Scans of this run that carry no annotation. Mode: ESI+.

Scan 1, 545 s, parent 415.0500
m/z intensidade
88.025 287
116.056 999
117.059 41
172.120 189

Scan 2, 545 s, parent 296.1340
m/z intensidade
141.074 323
151.060 120
152.062 133
181.071 171
197.063 503
198.064 162
205.027 128
209.064 128
210.101 124
223.082 147
224.078 139
225.060 370
226.056 231
248.079 135
252.070 999
264.105 133
266.086 168
267.096 390

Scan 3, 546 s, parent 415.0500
m/z intensidade
88.025 302
116.056 999
117.059 41
172.119 166

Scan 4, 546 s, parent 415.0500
m/z intensidade
88.024 304
116.056 999
117.059 43
172.120 160

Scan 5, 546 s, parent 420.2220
m/z intensidade
79.055 82
88.024 232
91.024 68
94.067 63
116.056 999
118.050 349
128.142 365
129.150 77
149.030 68
161.987 89
172.123 332
174.117 87
175.118 140
188.107 63
198.046 190
200.155 206
287.179 91
298.323 72

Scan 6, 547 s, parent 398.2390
m/z intensidade
121.032 110
149.027 999
150.031 81
240.107 144
252.071 48
266.086 100

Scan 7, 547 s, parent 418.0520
m/z intensidade
88.025 180
116.056 999
117.058 66
118.052 73
172.120 158

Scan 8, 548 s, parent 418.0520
m/z intensidade
88.025 306
116.056 999
117.062 58
118.053 115
172.120 163

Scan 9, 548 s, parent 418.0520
m/z intensidade
59.994 41
88.025 338
90.019 63
116.056 999
117.060 85
118.051 111
172.119 275

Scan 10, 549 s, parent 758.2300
m/z intensidade
73.048 66
147.069 351
149.050 199
207.038 136
221.089 254
267.006 131
281.056 999
282.057 202
283.052 71
324.993 71
326.976 161
327.978 52
341.024 456
342.026 88
343.018 64
355.076 71
415.040 72

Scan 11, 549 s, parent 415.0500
m/z intensidade
88.025 296
116.056 999
172.120 159

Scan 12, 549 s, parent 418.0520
m/z intensidade
88.024 274
89.029 51
90.020 66
116.056 999
118.052 118
172.117 224
174.116 40

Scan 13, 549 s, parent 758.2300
m/z intensidade
73.051 75
147.070 350
149.048 162
207.036 149
221.088 294
267.004 73
268.986 45
281.056 999
282.057 180
299.066 60
324.988 69
326.971 211
327.969 45
341.024 460
342.023 127
343.021 46
355.074 89
415.042 106

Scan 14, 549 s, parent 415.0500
m/z intensidade
116.056 999
117.059 40
118.054 73
128.146 72
172.119 816
173.121 48
211.964 102
229.980 55

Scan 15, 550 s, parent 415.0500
m/z intensidade
88.025 241
116.056 999
117.059 70
172.121 150

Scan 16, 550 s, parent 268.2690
m/z intensidade
84.082 52
86.100 843
140.110 34
268.268 999

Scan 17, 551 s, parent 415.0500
m/z intensidade
88.025 292
116.056 999
117.059 46
172.120 191

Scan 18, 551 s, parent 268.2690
m/z intensidade
84.085 125
85.106 43
86.100 978
91.055 43
95.091 46
112.080 77
268.270 999

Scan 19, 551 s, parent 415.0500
m/z intensidade
88.025 414
116.056 999
117.058 61
172.120 251
215.098 45
231.983 41
267.999 43

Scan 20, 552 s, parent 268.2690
m/z intensidade
84.081 70
86.099 999
87.102 181
91.059 60
112.078 42
192.002 58
250.260 78
268.270 996

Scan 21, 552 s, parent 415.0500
m/z intensidade
59.991 97
88.025 260
116.056 999
118.047 62
172.119 215

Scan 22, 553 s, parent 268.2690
m/z intensidade
84.090 29
86.100 571
87.103 23
87.980 69
102.096 192
112.073 23
116.076 23
129.080 42
140.117 52
140.966 68
142.129 82
153.078 36
156.967 33
161.145 29
176.824 42
182.940 25
204.150 24
268.269 999

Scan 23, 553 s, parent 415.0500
m/z intensidade
88.025 213
116.056 999
172.120 225

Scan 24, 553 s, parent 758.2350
m/z intensidade
73.050 76
147.069 304
149.049 207
207.036 135
209.019 43
221.089 324
265.026 51
267.003 127
281.056 999
282.056 173
283.055 86
324.989 77
326.971 165
341.024 487
342.024 81
343.019 59
355.076 88
415.044 92

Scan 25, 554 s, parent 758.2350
m/z intensidade
73.050 92
147.069 351
149.048 211
207.037 155
221.089 289
222.089 52
265.026 45
267.005 121
281.056 999
282.057 229
283.055 91
324.993 72
326.973 241
341.024 497
342.023 104
343.022 62
355.078 109
415.046 97

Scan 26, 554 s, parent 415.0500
m/z intensidade
59.993 57
88.024 347
116.056 999
117.060 80
172.121 178
326.976 53

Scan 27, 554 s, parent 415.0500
m/z intensidade
85.101 62
88.025 546
116.056 999
117.057 49
118.055 110
172.121 201
173.125 56

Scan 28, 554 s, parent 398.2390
m/z intensidade
121.032 101
149.027 999
150.031 76
240.106 117
252.068 60
266.085 96

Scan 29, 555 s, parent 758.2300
m/z intensidade
73.050 73
147.069 285
149.048 155
207.037 119
221.089 305
265.024 56
267.002 114
281.056 999
282.056 179
283.051 59
299.067 43
324.992 72
326.970 183
327.975 52
341.024 488
342.021 148
355.077 81
415.044 55

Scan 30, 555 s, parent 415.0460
m/z intensidade
88.024 215
116.055 999
117.063 65
172.120 246

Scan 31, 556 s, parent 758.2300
m/z intensidade
73.051 46
147.069 294
149.048 202
207.037 140
221.089 293
222.087 48
225.049 42
267.006 82
281.056 999
282.057 147
283.055 59
326.970 204
327.969 61
341.024 469
342.025 115
343.020 51
355.075 63
415.044 99

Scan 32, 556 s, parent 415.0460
m/z intensidade
59.994 102
88.025 370
116.054 999
172.118 307

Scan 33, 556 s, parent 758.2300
m/z intensidade
73.050 80
147.069 253
149.048 173
207.038 118
209.017 55
221.090 275
265.023 56
267.005 63
281.056 999
282.057 188
283.055 63
324.992 64
326.971 213
341.024 491
342.025 107
343.023 65
355.072 48
415.043 74

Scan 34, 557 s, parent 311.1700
m/z intensidade
77.042 57
91.057 75
105.073 99
107.052 78
118.081 125
133.105 49
135.047 740
136.051 50
146.076 209
161.100 999
162.103 117

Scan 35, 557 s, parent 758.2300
m/z intensidade
147.069 327
149.049 193
207.038 119
221.090 307
267.005 114
268.985 45
281.056 999
282.058 205
283.052 79
299.069 66
324.994 46
326.972 217
327.971 68
341.024 491
342.024 130
343.019 45
355.072 63
415.040 87

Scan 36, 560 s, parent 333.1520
m/z intensidade
73.053 150
80.058 86
88.025 52
88.080 64
109.101 90
132.043 60
145.050 58
189.025 170
191.004 590
207.038 999
208.039 90
209.014 235
209.812 73
223.043 62
225.043 62
245.127 52
258.886 60
276.898 148

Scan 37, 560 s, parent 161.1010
m/z intensidade
62.981 43
75.025 43
77.041 385
78.042 49
89.041 999
90.051 372
91.055 199
92.060 83
93.033 43
103.052 59
105.078 45
115.052 45
117.069 189
118.046 466
119.047 157
132.168 71
133.065 116
134.074 106

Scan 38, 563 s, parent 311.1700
m/z intensidade
77.042 87
91.057 49
105.073 102
107.051 57
118.081 83
133.104 49
135.047 599
146.076 109
161.100 999
162.102 69
191.004 51
248.994 91
265.025 46

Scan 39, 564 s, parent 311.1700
m/z intensidade
77.042 97
91.057 62
105.073 96
107.054 50
118.081 143
133.102 65
135.047 519
146.077 125
161.099 999
162.103 85
248.998 71
265.022 64

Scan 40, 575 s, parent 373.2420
m/z intensidade
141.079 67
147.122 62
157.101 102
170.102 97
178.090 59
186.153 62
196.117 57
225.015 67
229.122 315
230.128 57
256.910 74
267.009 57
268.007 174
268.975 69
288.010 62
311.307 62
319.094 72
373.241 999

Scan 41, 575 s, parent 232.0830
m/z intensidade
126.035 58
150.051 50
151.059 413
152.061 57
175.059 50
176.066 999
177.071 342
178.075 50
202.069 201
203.077 572
204.084 280
205.086 41
232.082 146

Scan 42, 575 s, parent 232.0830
m/z intensidade
126.038 42
150.050 60
151.058 346
152.064 66
176.066 999
177.071 403
178.075 50
201.062 54
202.069 123
203.077 666
204.084 269
232.081 99

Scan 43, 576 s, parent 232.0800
m/z intensidade
126.038 43
150.051 71
151.058 382
152.062 67
175.058 50
176.066 999
177.071 441
178.075 70
202.069 137
203.077 702
204.083 279
232.081 163

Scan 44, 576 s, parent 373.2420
m/z intensidade
91.056 216
95.088 22
107.085 59
131.088 21
207.001 20
229.122 106
230.128 22
243.929 50
251.971 38
252.975 40
253.942 21
267.021 20
269.007 46
269.987 41
270.011 23
282.053 38
316.924 28
373.242 999

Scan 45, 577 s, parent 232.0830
m/z intensidade
150.049 76
151.058 384
152.063 65
175.058 53
176.066 999
177.071 431
178.075 55
201.062 51
202.069 146
203.077 695
204.083 291
232.080 147

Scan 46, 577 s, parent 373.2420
m/z intensidade
91.059 150
92.059 35
93.874 38
127.034 88
132.099 21
167.964 29
184.112 26
184.972 28
195.076 23
229.127 106
230.129 56
252.963 46
256.135 22
267.004 41
267.022 28
268.009 35
269.011 32
373.241 999

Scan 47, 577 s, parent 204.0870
m/z intensidade
128.053 47
150.050 116
151.057 350
152.064 138
175.058 129
176.066 999
177.069 525
178.076 180
201.062 166
202.068 307
204.085 737

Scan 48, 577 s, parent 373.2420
m/z intensidade
91.052 175
91.107 37
107.090 15
121.114 15
129.051 38
195.122 19
205.078 15
217.203 16
229.121 29
229.141 16
247.137 31
250.973 28
251.971 27
260.887 26
262.999 19
267.997 18
290.720 17
373.240 999

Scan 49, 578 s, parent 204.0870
m/z intensidade
150.050 139
151.058 330
152.064 135
175.058 138
176.065 999
177.068 572
178.077 149
201.062 130
202.069 243
204.084 691

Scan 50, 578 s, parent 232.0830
m/z intensidade
126.038 40
150.049 79
151.058 403
152.063 66
175.057 56
176.066 999
177.070 449
178.074 64
201.061 41
202.070 139
203.077 743
204.083 312
232.080 149

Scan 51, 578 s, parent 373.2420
m/z intensidade
67.059 17
73.052 40
81.072 38
88.027 17
91.055 349
92.067 48
106.090 27
204.088 17
209.012 34
223.102 27
229.128 70
247.245 22
250.967 16
251.969 17
268.990 48
283.060 33
292.979 21
373.240 999

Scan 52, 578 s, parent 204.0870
m/z intensidade
149.041 44
150.049 148
151.058 370
152.065 151
175.058 132
176.066 999
177.068 582
178.077 205
201.063 129
202.068 271
204.084 805

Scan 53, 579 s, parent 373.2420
m/z intensidade
68.056 13
74.064 12
91.059 106
106.087 45
156.049 24
167.052 17
192.098 22
229.127 106
238.934 12
248.190 13
252.967 16
264.119 13
268.108 33
269.003 33
290.139 20
295.153 16
311.323 19
373.240 999

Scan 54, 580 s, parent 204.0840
m/z intensidade
104.052 43
150.051 245
151.057 401
152.064 194
153.068 48
175.059 222
176.066 999
177.069 497
178.079 252
201.062 128
202.068 305
204.085 728

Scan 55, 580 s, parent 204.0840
m/z intensidade
150.048 146
151.057 305
152.062 176
175.057 172
176.065 999
177.069 582
178.075 240
201.062 164
202.070 366
204.085 794

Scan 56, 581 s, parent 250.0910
m/z intensidade
77.041 87
104.050 48
105.036 155
151.058 249
152.063 72
176.066 917
177.073 489
178.079 213
201.064 64
202.069 131
203.077 999
204.084 619
205.087 60
232.083 116

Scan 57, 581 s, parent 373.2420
m/z intensidade
73.051 51
91.058 162
95.082 20
98.072 20
106.090 97
106.097 40
131.092 23
143.089 21
229.127 47
229.143 33
230.127 31
249.992 29
250.974 18
252.968 29
265.030 49
267.004 70
336.210 32
373.243 999

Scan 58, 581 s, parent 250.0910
m/z intensidade
77.041 78
104.053 55
105.036 201
151.057 307
152.065 79
175.059 48
176.066 999
177.071 509
178.079 184
202.068 131
203.078 964
204.084 679
205.088 85
232.083 144

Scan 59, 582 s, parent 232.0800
m/z intensidade
77.041 75
150.048 76
151.056 354
152.066 60
175.056 49
176.065 999
177.072 335
201.060 69
202.070 84
203.078 694
204.083 226
232.083 58

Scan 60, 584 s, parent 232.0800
m/z intensidade
77.042 61
116.050 55
124.090 58
126.039 79
132.912 62
150.049 89
151.055 300
151.065 113
152.064 137
154.038 61
164.093 77
175.059 53
176.066 999
177.070 615
178.075 69
203.078 808
204.088 265
232.082 95

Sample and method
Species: Bacillus velezensis and Gaeumannomyces graminis
Instrument: Xevo G2 Q-Tof
Preparation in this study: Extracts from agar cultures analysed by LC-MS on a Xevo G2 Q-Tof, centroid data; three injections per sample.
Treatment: co-culture with G. graminis
Setting: co-culture zone, B. velezensis side
Data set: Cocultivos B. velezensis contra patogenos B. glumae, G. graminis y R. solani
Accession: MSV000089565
